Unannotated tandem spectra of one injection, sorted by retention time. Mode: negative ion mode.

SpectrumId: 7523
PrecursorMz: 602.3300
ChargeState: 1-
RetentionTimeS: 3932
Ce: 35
mz: [241.0013,243.0987,283.3399,284.3091,285.2852,316.0502,317.1768,419.3234,420.3803,421.3569]
relInt: [33,21,96,100,66,35,41,25,36,52]

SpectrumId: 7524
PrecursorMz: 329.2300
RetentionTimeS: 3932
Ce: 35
mz: [169.0587,181.1516,197.2317,199.2046,211.0899,275.2869,293.2267,309.2874,311.2648,314.2411]
relInt: [12,23,10,22,29,10,31,9,100,9]

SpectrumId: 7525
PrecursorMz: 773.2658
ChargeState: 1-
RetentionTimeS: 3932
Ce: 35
mz: [558.1163,574.1968,600.2552,617.7005,618.3287,645.0264,688.6132,727.2581,741.2136,755.0322]
relInt: [8,46,7,14,100,7,7,9,11,15]

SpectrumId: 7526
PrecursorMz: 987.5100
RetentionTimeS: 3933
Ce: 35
mz: [679.8016,753.2070,868.8003,941.3156,968.2815,969.2982]
relInt: [42,27,20,100,49,60]

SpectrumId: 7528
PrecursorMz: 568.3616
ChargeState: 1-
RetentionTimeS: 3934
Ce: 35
mz: [508.3880]
relInt: [100]

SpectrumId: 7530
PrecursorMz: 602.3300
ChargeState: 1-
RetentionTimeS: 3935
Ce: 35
mz: [241.0954,243.1170,283.3473,315.1266,316.2108,317.1208,419.2037,420.2670,421.3253,422.4688]
relInt: [47,23,100,19,20,25,31,28,65,17]

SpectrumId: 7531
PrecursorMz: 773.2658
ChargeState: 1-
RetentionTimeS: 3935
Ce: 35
mz: [432.2153,518.3693,524.9307,574.4077,618.2599,636.0585,664.5703,701.3939,723.2314,727.1080]
relInt: [8,4,3,11,100,10,4,3,3,9]

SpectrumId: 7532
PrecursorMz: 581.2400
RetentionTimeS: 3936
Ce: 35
mz: [239.2020,285.2485,493.2550,518.1912,520.3402,521.4023,537.3417,544.9556]
relInt: [6,11,6,3,33,8,100,5]

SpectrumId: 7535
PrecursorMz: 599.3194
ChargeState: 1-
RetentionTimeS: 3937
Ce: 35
mz: [223.1540,240.9882,242.0756,284.3081,285.3081,315.1102,316.1655,419.2496,420.3163,421.3352]
relInt: [5,40,15,100,16,41,24,19,62,10]

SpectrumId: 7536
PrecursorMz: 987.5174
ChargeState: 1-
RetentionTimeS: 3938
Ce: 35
mz: [669.2894,752.8773,763.2040,791.1007,891.0004,943.5530,951.4166]
relInt: [100,8,45,27,18,31,19]

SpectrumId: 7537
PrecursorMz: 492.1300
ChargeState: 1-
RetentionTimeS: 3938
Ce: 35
mz: [295.2403,386.3682,420.3062,430.2534,445.4226,447.7929,448.4536,454.2008,455.2393,456.2223]
relInt: [10,15,15,5,4,6,5,43,26,100]

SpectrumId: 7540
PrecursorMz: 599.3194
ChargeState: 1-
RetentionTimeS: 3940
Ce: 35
mz: [241.0343,242.0454,283.3322,284.2999,285.3025,315.0994,316.0917,419.4394,420.3513,421.4551]
relInt: [41,13,56,100,14,42,24,24,49,6]

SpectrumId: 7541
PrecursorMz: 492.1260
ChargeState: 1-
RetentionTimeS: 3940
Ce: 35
mz: [295.2771,386.2377,420.3011,430.2029,448.1697,454.2160,455.2303,456.1946,457.2146,474.3415]
relInt: [8,10,15,10,6,49,14,100,4,4]

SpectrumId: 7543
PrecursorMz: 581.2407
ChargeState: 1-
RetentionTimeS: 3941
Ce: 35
mz: [217.9290,239.1469,285.1890,512.9477,520.3098,521.2746,534.7271,537.3293,545.3362,563.2885]
relInt: [3,6,11,3,26,12,4,100,4,6]

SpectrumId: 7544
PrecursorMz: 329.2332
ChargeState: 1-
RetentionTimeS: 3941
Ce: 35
mz: [170.1169,181.1684,182.1082,199.1225,200.1724,211.1632,212.1798,294.3325,311.1291,312.2618]
relInt: [10,14,14,21,18,29,34,54,30,100]

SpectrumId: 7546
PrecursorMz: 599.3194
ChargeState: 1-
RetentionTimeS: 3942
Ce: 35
mz: [223.0780,241.0047,283.2843,315.1462,419.3499]
relInt: [3,30,100,34,38]

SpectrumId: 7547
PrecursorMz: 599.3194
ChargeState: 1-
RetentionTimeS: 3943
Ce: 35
mz: [223.0969,241.0184,242.0566,283.2659,284.3314,315.0789,316.1731,419.3800,420.3429,421.4637]
relInt: [5,35,15,57,100,39,21,20,47,6]

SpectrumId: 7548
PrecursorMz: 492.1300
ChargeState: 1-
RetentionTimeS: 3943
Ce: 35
mz: [295.2064,386.2633,420.2111,430.1991,446.4972,448.4016,454.2229,455.2561,456.2096,474.2122]
relInt: [6,7,10,10,5,9,48,27,100,4]

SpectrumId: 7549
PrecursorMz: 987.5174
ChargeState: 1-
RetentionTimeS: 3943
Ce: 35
mz: [581.3295,603.2912,803.8191,808.4104,898.4105,902.0302,956.3405,958.8257,970.2727,974.4766]
relInt: [22,25,19,100,35,30,19,44,28,20]

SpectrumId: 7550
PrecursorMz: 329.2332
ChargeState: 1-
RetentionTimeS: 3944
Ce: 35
mz: [169.0882,181.0982,199.1006,200.2139,211.1148,212.1825,293.1712,294.2364,311.2090,312.2731]
relInt: [20,21,27,28,30,23,23,45,48,100]

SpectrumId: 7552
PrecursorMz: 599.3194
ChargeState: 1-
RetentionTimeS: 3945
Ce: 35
mz: [223.0011,241.0030,283.2917,315.0741,419.3022]
relInt: [2,27,100,30,36]

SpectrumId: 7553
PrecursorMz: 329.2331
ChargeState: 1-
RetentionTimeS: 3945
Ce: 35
mz: [168.9861,170.1073,182.2049,199.0396,200.1748,211.1512,212.2076,294.2947,311.2288,312.3181]
relInt: [13,14,10,29,27,30,42,45,32,100]

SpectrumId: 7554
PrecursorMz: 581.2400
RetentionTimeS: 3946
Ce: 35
mz: [285.2179,345.2287,520.3900,521.2250,535.1310,537.3344,544.9109,562.5375,563.2056,566.2184]
relInt: [17,4,39,5,5,100,5,6,4,3]

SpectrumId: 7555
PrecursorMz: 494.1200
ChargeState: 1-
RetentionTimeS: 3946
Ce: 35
mz: [421.1348,443.2237,447.3389,455.2739,456.2328,457.4690,458.3204,475.6678,476.2715,477.2272]
relInt: [12,8,10,16,100,71,75,11,11,16]

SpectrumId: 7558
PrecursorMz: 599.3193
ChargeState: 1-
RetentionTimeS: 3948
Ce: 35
mz: [222.9127,241.0824,283.2758,315.0948,419.3118]
relInt: [3,29,100,31,40]

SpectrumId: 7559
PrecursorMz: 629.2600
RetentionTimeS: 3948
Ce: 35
mz: [432.2574,476.1854,478.3535,488.3606,542.2977,579.3865,585.4094,597.1399,599.3575,611.2514]
relInt: [100,64,30,24,19,17,16,46,9,44]

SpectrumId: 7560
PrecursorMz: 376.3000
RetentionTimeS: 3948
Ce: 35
mz: [332.3703,358.0989]
relInt: [100,2]

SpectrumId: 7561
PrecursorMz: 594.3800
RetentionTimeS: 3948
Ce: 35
mz: [406.1947,499.3355,500.1075,534.4501,548.2899,549.6208,556.3339,558.2206,576.2364,577.5964]
relInt: [4,4,6,100,7,4,6,8,6,4]

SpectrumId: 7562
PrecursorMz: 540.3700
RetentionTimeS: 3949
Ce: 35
mz: [480.5245,502.1888,504.1151,509.1929,513.0082,521.5547,526.2164]
relInt: [100,2,8,3,2,7,3]

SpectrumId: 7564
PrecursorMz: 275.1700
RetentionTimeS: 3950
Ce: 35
mz: [257.1590,259.2197]
relInt: [100,3]

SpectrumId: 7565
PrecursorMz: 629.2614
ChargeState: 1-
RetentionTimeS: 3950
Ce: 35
mz: [432.2910,476.2477,477.2974,478.3193,542.0798,553.1353,579.2842,585.2437,597.3232,611.2523]
relInt: [100,57,15,80,31,16,18,32,25,30]

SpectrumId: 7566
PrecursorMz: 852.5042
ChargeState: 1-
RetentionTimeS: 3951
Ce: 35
mz: [375.3090,701.2597,713.5530,781.5339,793.4304,833.6319]
relInt: [3,5,3,4,100,2]

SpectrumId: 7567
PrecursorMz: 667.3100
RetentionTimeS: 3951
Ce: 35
mz: [313.2029,458.8378,538.4026,599.4028,609.0325,613.4917,621.0443,623.4539,635.3829,637.5157]
relInt: [4,5,3,100,3,6,6,3,4,5]

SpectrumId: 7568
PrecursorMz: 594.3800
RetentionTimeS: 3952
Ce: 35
mz: [464.0737,479.2789,519.7617,534.3434,548.1517,550.5391,551.1775,558.3105,559.4306,576.1182]
relInt: [3,2,2,100,7,4,3,4,3,7]

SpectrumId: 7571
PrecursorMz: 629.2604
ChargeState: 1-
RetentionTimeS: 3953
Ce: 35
mz: [432.1935,476.1716,478.3445,488.2471,542.2289,553.3576,579.2700,585.3593,597.3488,611.3719]
relInt: [100,55,86,17,21,18,12,37,40,28]

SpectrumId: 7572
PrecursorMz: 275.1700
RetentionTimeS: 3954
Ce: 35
mz: [257.1566,259.2262]
relInt: [100,2]

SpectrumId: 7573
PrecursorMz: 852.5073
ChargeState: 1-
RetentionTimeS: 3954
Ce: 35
mz: [701.4993,713.4731,720.1981,781.3788,793.4318,808.2339,826.9933,834.7382]
relInt: [7,3,3,3,100,3,4,2]

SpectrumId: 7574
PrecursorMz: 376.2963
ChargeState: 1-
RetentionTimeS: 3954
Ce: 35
mz: [330.3177,332.3848,358.2206]
relInt: [2,100,4]

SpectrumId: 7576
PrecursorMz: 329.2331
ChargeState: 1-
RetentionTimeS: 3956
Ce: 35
mz: [169.0886,181.0781,193.1750,197.1779,199.1842,211.1627,275.3159,285.0909,293.2552,311.2655]
relInt: [15,21,11,7,37,52,10,16,43,100]

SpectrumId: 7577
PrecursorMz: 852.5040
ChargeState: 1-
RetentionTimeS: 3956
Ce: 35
mz: [701.7098,713.7293,716.0734,781.5434,793.5202,816.0875,833.4256,834.9521]
relInt: [10,2,2,2,100,5,5,2]

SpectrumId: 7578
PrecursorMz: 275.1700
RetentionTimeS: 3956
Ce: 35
mz: [257.2403,259.2201]
relInt: [100,2]

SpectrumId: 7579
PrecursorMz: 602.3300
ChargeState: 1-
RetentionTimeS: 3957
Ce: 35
mz: [241.0024,242.0949,243.1440,283.2946,285.3134,315.1453,317.2477,419.4204,420.4506,421.3073]
relInt: [57,22,26,100,95,30,38,21,40,58]

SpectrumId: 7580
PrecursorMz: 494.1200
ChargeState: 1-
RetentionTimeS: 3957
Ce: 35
mz: [387.3585,448.2258,449.4293,450.0877,455.1454,456.2146,457.2437,458.2583,476.2869,479.0689]
relInt: [3,5,7,3,18,100,31,84,7,4]

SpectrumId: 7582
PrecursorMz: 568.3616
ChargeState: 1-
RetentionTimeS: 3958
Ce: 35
mz: [508.3698,532.0428]
relInt: [100,2]

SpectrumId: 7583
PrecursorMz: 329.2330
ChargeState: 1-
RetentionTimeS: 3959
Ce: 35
mz: [169.1139,181.1404,193.1950,199.2000,211.1059,243.1811,275.3283,285.2774,293.2458,311.3270]
relInt: [17,16,10,33,49,8,10,23,40,100]

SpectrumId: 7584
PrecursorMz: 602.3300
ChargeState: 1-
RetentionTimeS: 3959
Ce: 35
mz: [241.0939,243.1033,283.3150,284.3184,315.1576,316.0662,317.1707,419.4105,420.3085,421.3378]
relInt: [29,15,100,88,32,25,41,30,32,65]

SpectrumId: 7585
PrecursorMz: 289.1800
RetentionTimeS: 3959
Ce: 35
mz: [271.2529,274.1931]
relInt: [100,2]

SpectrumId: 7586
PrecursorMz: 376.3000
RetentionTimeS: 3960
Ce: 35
mz: [315.3280,317.0494,329.9890,333.2711,339.3032,340.1372,341.2047,349.4152,358.3230,359.4422]
relInt: [17,18,34,15,19,62,35,17,100,48]

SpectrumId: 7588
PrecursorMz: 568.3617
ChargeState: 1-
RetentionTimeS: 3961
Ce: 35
mz: [508.3819,532.1688]
relInt: [100,2]

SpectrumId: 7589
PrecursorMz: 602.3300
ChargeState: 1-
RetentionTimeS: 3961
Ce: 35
mz: [241.0689,283.2605,284.3169,285.3074,315.1321,316.1065,317.2277,419.3541,420.2446,421.3472]
relInt: [41,100,93,72,41,29,42,36,27,76]

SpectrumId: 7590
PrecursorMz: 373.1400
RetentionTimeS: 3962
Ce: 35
mz: [329.1901,337.1458,355.2841,357.1577,358.1674]
relInt: [100,3,15,9,2]

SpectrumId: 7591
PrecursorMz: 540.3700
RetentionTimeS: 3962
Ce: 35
mz: [460.1959,472.3997,480.5070,495.5532,497.1188,502.2553,504.0367]
relInt: [3,2,100,2,2,2,11]

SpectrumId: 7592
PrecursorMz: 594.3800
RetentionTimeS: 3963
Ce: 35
mz: [497.9724,534.3891,548.2822,559.1459]
relInt: [4,100,3,3]

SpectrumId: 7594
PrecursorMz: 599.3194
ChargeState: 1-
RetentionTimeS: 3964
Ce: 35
mz: [222.9146,241.0598,242.0533,283.3342,284.2794,315.1273,316.0952,419.4529,420.3134,421.4077]
relInt: [4,37,9,61,100,41,18,20,56,7]

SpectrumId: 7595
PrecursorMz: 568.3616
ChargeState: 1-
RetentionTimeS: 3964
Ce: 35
mz: [508.4007,532.2184]
relInt: [100,3]

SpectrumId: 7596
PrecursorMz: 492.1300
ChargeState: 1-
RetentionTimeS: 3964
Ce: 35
mz: [445.3879,448.1953,454.2238,455.2316,456.2188,474.3708]
relInt: [4,40,50,28,100,4]

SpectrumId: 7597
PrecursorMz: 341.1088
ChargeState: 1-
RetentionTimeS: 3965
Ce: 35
mz: [113.0153,142.9858,160.9989,179.0378,265.0886,279.1688,297.1318,322.3922,323.2895,326.2236]
relInt: [6,9,9,26,10,7,24,35,100,22]

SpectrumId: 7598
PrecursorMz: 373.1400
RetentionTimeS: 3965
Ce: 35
mz: [327.1360,329.2513,337.3137,355.2718,357.1212]
relInt: [2,100,3,12,8]

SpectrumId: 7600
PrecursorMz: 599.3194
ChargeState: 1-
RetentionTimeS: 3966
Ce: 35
mz: [241.0697,242.0859,243.1248,283.3253,284.2948,285.3438,315.0527,316.1204,419.3231,420.3352]
relInt: [35,12,5,67,100,15,42,18,19,54]

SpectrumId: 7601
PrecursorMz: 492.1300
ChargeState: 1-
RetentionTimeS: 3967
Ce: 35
mz: [445.2630,448.2012,454.2089,456.1140,456.9818]
relInt: [4,37,41,100,2]

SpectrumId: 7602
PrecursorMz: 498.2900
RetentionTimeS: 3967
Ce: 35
mz: [372.4059,398.6823,403.2516,414.3106,432.3241,434.4465,460.2249,462.1914,463.2378,480.2702]
relInt: [16,14,28,16,13,13,8,100,17,30]

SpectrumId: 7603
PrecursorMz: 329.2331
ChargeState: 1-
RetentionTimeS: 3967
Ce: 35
mz: [171.1526,172.0867,201.1557,202.1310,211.0615,212.1658,276.2917,286.2170,311.3825,312.2733]
relInt: [33,46,27,39,27,24,40,45,32,100]

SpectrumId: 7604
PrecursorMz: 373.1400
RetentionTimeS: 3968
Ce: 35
mz: [285.1787,329.2413,337.1687,355.2377,357.0694]
relInt: [3,100,3,13,6]

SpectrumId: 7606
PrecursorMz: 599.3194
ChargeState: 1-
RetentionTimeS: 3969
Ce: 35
mz: [223.0712,241.0411,283.2864,315.0867,419.3869]
relInt: [3,32,100,29,34]

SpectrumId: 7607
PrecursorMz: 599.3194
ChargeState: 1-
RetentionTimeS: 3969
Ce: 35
mz: [241.0280,241.9973,283.2883,284.3156,285.2797,315.1005,316.1499,419.3035,420.2994,421.4042]
relInt: [33,13,49,100,16,35,20,17,44,7]

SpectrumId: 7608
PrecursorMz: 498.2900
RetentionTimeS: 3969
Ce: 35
mz: [355.2032,372.3677,373.1741,396.4769,414.3879,432.5142,434.3424,453.9463,462.2560,480.3027]
relInt: [15,12,14,14,50,26,12,12,100,40]

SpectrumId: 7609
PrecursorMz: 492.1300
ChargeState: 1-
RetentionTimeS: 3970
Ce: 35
mz: [154.0593,354.4261,429.7044,445.4211,448.2396,454.2223,455.3665,456.2201,457.2024,474.2098]
relInt: [3,3,4,6,62,57,25,100,5,3]

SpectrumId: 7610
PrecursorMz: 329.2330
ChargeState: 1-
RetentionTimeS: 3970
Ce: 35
mz: [171.0164,172.1540,201.1924,202.1755,276.3347,286.1857,293.3025,294.1925,311.2867,312.2910]
relInt: [52,43,43,41,28,24,16,51,22,100]

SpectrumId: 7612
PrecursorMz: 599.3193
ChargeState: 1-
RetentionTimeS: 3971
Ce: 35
mz: [223.0633,241.0141,283.2975,315.1427,333.2529,419.2592]
relInt: [4,32,100,27,2,38]

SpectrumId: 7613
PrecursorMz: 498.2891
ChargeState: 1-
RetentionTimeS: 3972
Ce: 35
mz: [386.4113,387.3444,403.0249,414.4723,415.4885,432.3765,433.4653,460.2191,462.2602,480.3772]
relInt: [22,22,31,40,36,32,36,21,100,66]

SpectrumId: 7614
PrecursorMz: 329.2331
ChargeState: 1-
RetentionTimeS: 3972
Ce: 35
mz: [171.0296,172.1197,201.1510,202.0770,276.2631,286.2939,293.1897,294.3347,311.2731,312.2733]
relInt: [99,62,61,48,16,23,11,54,24,100]

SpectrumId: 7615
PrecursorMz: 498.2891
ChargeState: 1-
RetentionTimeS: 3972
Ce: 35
mz: [373.3358,414.3159,415.4457,433.6606,434.4162,462.3247,463.0975,464.1371,481.2986,484.2582]
relInt: [36,32,48,60,27,20,80,35,100,30]

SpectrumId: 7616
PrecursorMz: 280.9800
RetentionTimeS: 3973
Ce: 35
mz: [209.0710,211.0351,235.1309,237.1579,244.9891,251.0400,252.2317,262.9608,265.0566,266.1902]
relInt: [16,8,29,62,19,12,9,66,100,52]

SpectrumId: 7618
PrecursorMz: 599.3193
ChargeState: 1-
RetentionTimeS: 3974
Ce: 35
mz: [222.9836,241.0690,283.3322,315.1587,419.3690]
relInt: [3,28,100,34,36]

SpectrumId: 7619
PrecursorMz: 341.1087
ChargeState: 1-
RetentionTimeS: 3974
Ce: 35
mz: [112.9313,118.9472,143.0142,160.9387,179.0267,297.1622,305.1437,322.2474,323.2763,326.2048]
relInt: [30,10,21,12,100,17,18,17,62,15]

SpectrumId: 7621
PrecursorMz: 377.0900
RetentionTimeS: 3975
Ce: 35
mz: [161.0641,178.8805,215.0148,280.9454,297.3514,332.3564,341.1167,358.3054,359.2158,362.1487]
relInt: [29,14,19,8,7,64,100,13,37,8]

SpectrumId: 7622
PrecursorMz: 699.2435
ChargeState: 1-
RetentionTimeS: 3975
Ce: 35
mz: [387.0704,583.4673,631.1060,652.7053,653.3312,654.0954,655.6213,661.1968,663.2969,680.6132]
relInt: [6,4,3,26,100,3,3,3,3,6]

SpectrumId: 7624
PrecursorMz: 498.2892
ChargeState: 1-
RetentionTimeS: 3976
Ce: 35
mz: [372.3900,373.3356,386.4770,414.4252,415.5068,416.4339,432.4627,433.4585,463.1383,480.2828]
relInt: [52,71,74,94,53,71,100,71,69,63]

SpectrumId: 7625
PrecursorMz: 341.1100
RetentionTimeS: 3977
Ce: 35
mz: [112.8616,118.9249,143.0312,161.0260,178.9812,297.1300,322.3790,323.3306,325.2194,326.2366]
relInt: [29,15,25,16,97,42,31,100,40,40]

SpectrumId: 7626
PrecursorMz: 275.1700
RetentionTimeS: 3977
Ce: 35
mz: [257.1918,259.2569]
relInt: [100,2]

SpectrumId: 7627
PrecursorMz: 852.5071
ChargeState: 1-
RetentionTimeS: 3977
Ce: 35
mz: [701.5372,793.4217,805.9420]
relInt: [4,100,3]

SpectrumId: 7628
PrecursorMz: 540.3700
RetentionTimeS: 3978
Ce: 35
mz: [480.5410,502.2189,504.3378]
relInt: [100,5,5]

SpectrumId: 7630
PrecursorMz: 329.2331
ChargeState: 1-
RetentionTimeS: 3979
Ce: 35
mz: [171.0584,199.1346,201.0740,213.0436,231.1235,275.2986,285.1888,293.2407,309.2426,311.2986]
relInt: [100,4,79,5,3,31,4,26,4,63]

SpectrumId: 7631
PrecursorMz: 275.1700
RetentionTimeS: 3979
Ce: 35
mz: [257.1409,259.1881]
relInt: [100,2]

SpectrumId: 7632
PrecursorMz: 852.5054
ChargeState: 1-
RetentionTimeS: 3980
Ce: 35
mz: [669.6889,701.4686,713.3687,721.5900,723.2762,781.3297,793.5871]
relInt: [7,9,4,2,3,3,100]

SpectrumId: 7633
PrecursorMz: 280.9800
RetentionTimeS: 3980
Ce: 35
mz: [157.1600,234.8535,237.0866,238.1033,239.2431,244.9512,252.0144,263.0336,265.1313,266.1842]
relInt: [8,12,48,9,10,20,23,100,95,33]

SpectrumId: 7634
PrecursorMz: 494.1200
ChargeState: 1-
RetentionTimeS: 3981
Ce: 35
mz: [297.3520,448.2336,449.1857,450.2588,456.2593,457.4198,458.2309,459.2747,476.0963,479.1481]
relInt: [12,4,9,10,100,16,70,10,7,6]

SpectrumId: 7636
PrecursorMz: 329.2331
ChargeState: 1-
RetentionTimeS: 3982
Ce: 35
mz: [139.1079,171.0877,199.2083,201.2047,231.2051,275.3273,285.1403,291.1810,293.2051,311.3175]
relInt: [4,100,4,94,5,39,6,3,34,63]

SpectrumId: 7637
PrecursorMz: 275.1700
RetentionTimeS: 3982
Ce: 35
mz: [257.1728,259.1682]
relInt: [100,3]

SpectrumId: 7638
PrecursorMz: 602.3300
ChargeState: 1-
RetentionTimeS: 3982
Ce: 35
mz: [241.1508,283.3051,284.3372,285.3298,315.1772,316.2997,317.1353,419.3328,420.3016,421.4406]
relInt: [31,81,100,89,24,34,32,26,25,77]

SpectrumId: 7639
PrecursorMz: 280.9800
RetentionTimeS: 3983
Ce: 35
mz: [179.0629,183.0098,218.7497,235.1461,237.1930,238.2695,245.8874,253.0792,263.1210,265.1961]
relInt: [17,14,9,43,85,18,11,26,100,85]

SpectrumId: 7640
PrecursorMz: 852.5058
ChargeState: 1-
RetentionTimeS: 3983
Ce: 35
mz: [669.3708,701.4650,713.5483,778.8735,793.4556,815.8680,829.6880,833.8290]
relInt: [3,7,3,3,100,3,3,3]

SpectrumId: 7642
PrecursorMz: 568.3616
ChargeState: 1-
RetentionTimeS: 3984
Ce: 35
mz: [508.3340]
relInt: [100]

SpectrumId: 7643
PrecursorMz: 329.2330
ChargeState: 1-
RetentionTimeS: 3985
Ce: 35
mz: [139.0733,171.1157,201.1399,213.2225,275.3069,285.2204,293.3120,311.2896,313.1390,314.1529]
relInt: [6,100,86,4,31,8,42,70,5,4]

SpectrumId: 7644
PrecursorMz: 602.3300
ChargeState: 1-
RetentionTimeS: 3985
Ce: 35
mz: [241.0496,243.0249,283.3417,284.2938,285.2983,315.2059,316.1206,317.1071,420.4552,421.3285]
relInt: [28,27,100,74,87,27,28,34,33,56]

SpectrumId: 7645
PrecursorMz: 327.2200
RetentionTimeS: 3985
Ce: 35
mz: [283.2485,291.2758,309.2637,312.1349]
relInt: [4,21,100,5]

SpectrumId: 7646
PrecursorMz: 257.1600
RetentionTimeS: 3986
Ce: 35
mz: [74.9598,92.9415,195.1640,197.1411,213.2353,220.9838,229.2009,239.2451,241.1125,242.2721]
relInt: [5,9,12,14,100,18,5,77,61,5]

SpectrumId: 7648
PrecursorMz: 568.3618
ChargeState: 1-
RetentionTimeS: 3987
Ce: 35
mz: [508.3807]
relInt: [100]

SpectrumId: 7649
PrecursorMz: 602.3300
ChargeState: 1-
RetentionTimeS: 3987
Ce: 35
mz: [241.0239,243.0465,283.3281,284.2651,315.2306,316.0972,317.1302,419.3985,420.3419,421.3073]
relInt: [35,31,100,99,27,42,34,29,31,51]

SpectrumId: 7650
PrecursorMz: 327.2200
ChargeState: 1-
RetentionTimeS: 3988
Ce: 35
mz: [247.2908,265.2996,273.1968,283.2429,291.2611,309.3504,312.2307]
relInt: [33,3,2,6,16,100,5]

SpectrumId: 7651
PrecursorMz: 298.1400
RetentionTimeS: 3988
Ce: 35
mz: [146.0707,171.9769,185.0749,186.0936,195.1607,211.0021,213.0827,256.2351,257.1388,279.2540]
relInt: [32,33,35,27,29,22,100,22,16,16]

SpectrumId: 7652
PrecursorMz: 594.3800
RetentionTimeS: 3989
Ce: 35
mz: [318.2550,346.1148,496.0993,534.4820,547.6964,548.7239,556.2004,558.0864,577.2089,579.8814]
relInt: [2,5,4,100,5,3,7,5,2,2]

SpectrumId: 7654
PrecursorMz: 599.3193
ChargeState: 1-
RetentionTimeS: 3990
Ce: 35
mz: [223.0157,241.0798,242.0693,284.2983,315.1474,316.0541,317.1714,419.3959,420.3168,421.2978]
relInt: [5,41,19,100,44,21,5,26,58,8]

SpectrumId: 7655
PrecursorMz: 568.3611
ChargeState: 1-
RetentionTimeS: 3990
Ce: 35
mz: [508.4067,532.2377]
relInt: [100,3]

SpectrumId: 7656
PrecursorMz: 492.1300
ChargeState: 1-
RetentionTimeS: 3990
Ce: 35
mz: [403.4088,447.5330,448.2809,454.2335,455.2404,456.2781,457.2326,474.2338,476.3925]
relInt: [3,6,19,40,17,100,4,3,2]

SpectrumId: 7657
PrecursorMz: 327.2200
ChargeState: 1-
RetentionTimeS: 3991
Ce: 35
mz: [247.1904,265.2195,283.2347,291.2604,309.3232,312.0645]
relInt: [42,5,6,24,100,6]

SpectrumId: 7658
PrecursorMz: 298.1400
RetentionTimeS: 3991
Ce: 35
mz: [108.9445,145.9190,159.0334,171.9643,185.0270,186.0737,195.0495,210.9329,213.0395,256.1328]
relInt: [15,20,18,51,49,29,14,12,100,15]

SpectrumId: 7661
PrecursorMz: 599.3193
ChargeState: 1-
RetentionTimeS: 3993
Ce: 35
mz: [223.0720,241.0606,242.0620,283.3083,284.2936,315.1649,316.1782,419.3192,420.3116,421.2448]
relInt: [4,37,13,63,100,37,26,20,71,5]

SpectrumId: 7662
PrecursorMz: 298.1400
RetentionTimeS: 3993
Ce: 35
mz: [108.9702,146.1408,159.0291,171.9221,185.0638,186.0623,211.1472,212.9822,256.1218,283.2047]
relInt: [18,16,23,31,47,20,17,100,18,12]

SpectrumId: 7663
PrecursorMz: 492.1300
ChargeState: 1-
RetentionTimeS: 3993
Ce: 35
mz: [445.3931,447.2608,448.2196,454.1847,455.1518,456.2045,457.1998,474.2494]
relInt: [4,4,19,47,19,100,8,6]

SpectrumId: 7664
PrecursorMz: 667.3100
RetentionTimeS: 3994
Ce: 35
mz: [599.4719,621.2985]
relInt: [100,4]

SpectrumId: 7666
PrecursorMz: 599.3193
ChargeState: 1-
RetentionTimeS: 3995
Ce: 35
mz: [222.9813,241.0627,283.2887,315.1061,419.3589]
relInt: [4,27,100,31,38]

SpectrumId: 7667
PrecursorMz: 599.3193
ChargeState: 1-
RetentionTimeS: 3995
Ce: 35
mz: [240.9963,242.0753,243.1475,285.3519,315.0731,316.0638,317.1413,419.3250,420.2944,421.3781]
relInt: [71,8,7,15,68,36,7,23,100,16]

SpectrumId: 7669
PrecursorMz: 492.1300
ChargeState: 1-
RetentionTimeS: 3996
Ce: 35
mz: [295.3553,445.5032,447.6602,448.3719,454.2747,455.2928,456.2603,473.2292,474.2954,476.2029]
relInt: [3,3,6,11,48,19,100,2,3,3]

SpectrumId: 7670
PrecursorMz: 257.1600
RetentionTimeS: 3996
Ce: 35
mz: [142.9982,195.1259,197.2002,211.1181,213.2544,221.1393,227.1475,229.1481,239.1297,241.1442]
relInt: [5,5,22,6,100,12,4,4,53,61]

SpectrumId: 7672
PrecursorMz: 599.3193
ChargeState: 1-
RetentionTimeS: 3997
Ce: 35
mz: [223.0043,241.0392,283.2557,315.1381,419.2793]
relInt: [3,27,100,28,40]

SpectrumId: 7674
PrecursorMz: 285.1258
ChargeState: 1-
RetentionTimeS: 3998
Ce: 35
mz: [92.9850,154.9317,228.1152,239.2323,241.2581,249.8964,267.0493,267.9951,269.0219,270.1109]
relInt: [6,5,4,7,38,4,100,5,15,11]

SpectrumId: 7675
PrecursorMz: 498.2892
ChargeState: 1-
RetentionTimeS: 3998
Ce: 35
mz: [396.3624,399.3712,416.4956,432.4032,453.4380,455.7656,461.7533,463.0973,464.1943,480.6537]
relInt: [52,54,85,100,51,55,52,78,74,77]

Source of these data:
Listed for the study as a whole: food metagenome, blank sample
Acquired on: LTQ-FT (Thermo Fisher Scientific)
Sample: food: Pork sausage Vienna; organism: food metagenome
Data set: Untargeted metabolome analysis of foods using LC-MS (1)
